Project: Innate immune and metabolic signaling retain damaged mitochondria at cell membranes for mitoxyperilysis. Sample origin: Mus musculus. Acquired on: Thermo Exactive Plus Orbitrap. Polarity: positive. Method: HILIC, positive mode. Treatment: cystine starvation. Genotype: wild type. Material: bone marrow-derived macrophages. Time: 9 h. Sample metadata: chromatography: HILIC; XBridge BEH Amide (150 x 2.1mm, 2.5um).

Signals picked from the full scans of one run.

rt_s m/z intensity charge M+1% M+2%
105 134.0711 5.3e5 - - -
105 168.0958 5.2e5 - - -
105 96.0555 4.8e5 - - -
105 238.1543 4.4e5 - - -
105 299.2934 4.0e5 - - -
105 152.0452 3.7e5 - - -
105 162.0897 3.7e5 - - -
105 181.1081 3.5e5 - - -
105 111.0790 3.4e5 - - -
105 97.0634 2.9e5 - - -
105 229.1581 2.7e5 - - -
105 220.1188 2.6e5 - - -
105 243.1346 2.5e5 - - -
105 197.1030 2.5e5 - - -
105 111.0551 2.4e5 - - -
105 160.0741 2.3e5 - - -
105 152.0816 2.2e5 - - -
105 433.3300 2.1e5 - - -
107 138.1024 5.6e5 - - -
112 74.1132 5.6e5 - - -
112 74.0895 2.7e5 - - -
116 312.2886 7.6e5 - - -
126 74.1132 5.3e5 - - -
126 124.1234 2.5e5 - - -
128 74.0893 2.2e5 - - -
130 491.2909 2.2e5 - - -
137 74.1030 2.3e5 - - -
139 237.1955 2.4e5 - - -
139 226.1908 2.3e5 - - -
142 74.0794 6.3e5 - - -
142 224.2116 3.1e5 - - -
144 74.0892 2.5e5 - - -
151 74.1133 5.8e5 - - -
151 74.0796 5.3e5 - - -
151 237.2207 2.6e5 - - -
155 74.0894 2.5e5 - - -
155 109.0759 2.1e5 - - -
162 125.0821 2.8e6 1 6 -
162 265.2518 5.1e5 - - -
162 166.1085 4.9e5 - - -
162 187.1261 3.0e5 - - -
165 124.0763 9.4e5 - - -
165 124.0505 5.8e5 - - -
165 74.0896 2.4e5 - - -
172 126.1105 2.9e5 - - -
172 141.1020 2.9e5 - - -
172 226.1432 2.4e5 - - -
172 151.1228 2.3e5 - - -
176 74.1133 4.6e5 - - -
179 150.1024 7.4e5 - - -
179 270.2501 2.3e5 - - -
181 74.0793 5.1e5 - - -
183 74.1131 5.8e5 - - -
183 74.1031 2.7e5 - - -
186 134.0711 4.2e5 - - -
188 135.0789 2.8e6 1 8 -
188 166.1085 4.9e5 - - -
188 295.2622 4.4e5 - - -
188 251.2475 4.1e5 - - -
188 124.1230 3.7e5 - - -
188 243.1736 3.5e5 - - -
188 326.2679 2.7e5 - - -
188 386.1586 2.1e5 - - -
190 397.1382 1.5e6 1 21 -
190 147.0802 1.4e6 1 11 -
190 367.1641 1.2e6 1 24 -
190 331.0929 8.6e5 - - -
190 358.1274 5.9e5 - - -
190 424.2108 5.5e5 1 30 -
190 634.2414 5.1e5 - - -
190 425.1696 4.2e5 - - -
190 421.2112 3.8e5 - - -
190 368.1594 3.7e5 - - -
190 121.0283 3.6e5 - - -
190 129.0697 3.0e5 - - -
190 307.0954 2.4e5 - - -
192 112.0504 2.6e6 - - -
192 111.0664 3.6e5 - - -
192 100.0585 3.4e5 - - -
195 97.0634 3.2e5 - - -
197 74.0795 4.5e5 - - -
199 138.0661 9.4e5 - - -
199 83.0239 4.2e5 - - -
199 125.0708 3.6e5 - - -
199 142.0974 3.3e5 - - -
199 97.0396 3.0e5 - - -
199 66.0339 2.5e5 - - -
202 101.0345 3.3e6 1 4 -
202 176.1054 2.9e6 1 10 -
202 98.0474 2.4e6 - - -
202 107.0603 2.2e6 - - -
202 94.0525 2.2e6 - - -
202 68.0495 2.0e6 - - -
202 124.0764 1.7e6 - - -
202 112.0630 1.2e6 - - -
202 165.0769 1.1e6 - - -
202 126.0660 9.8e5 - - -
202 76.0392 9.7e5 - - -
202 74.0600 9.6e5 - - -
202 124.0504 9.4e5 - - -
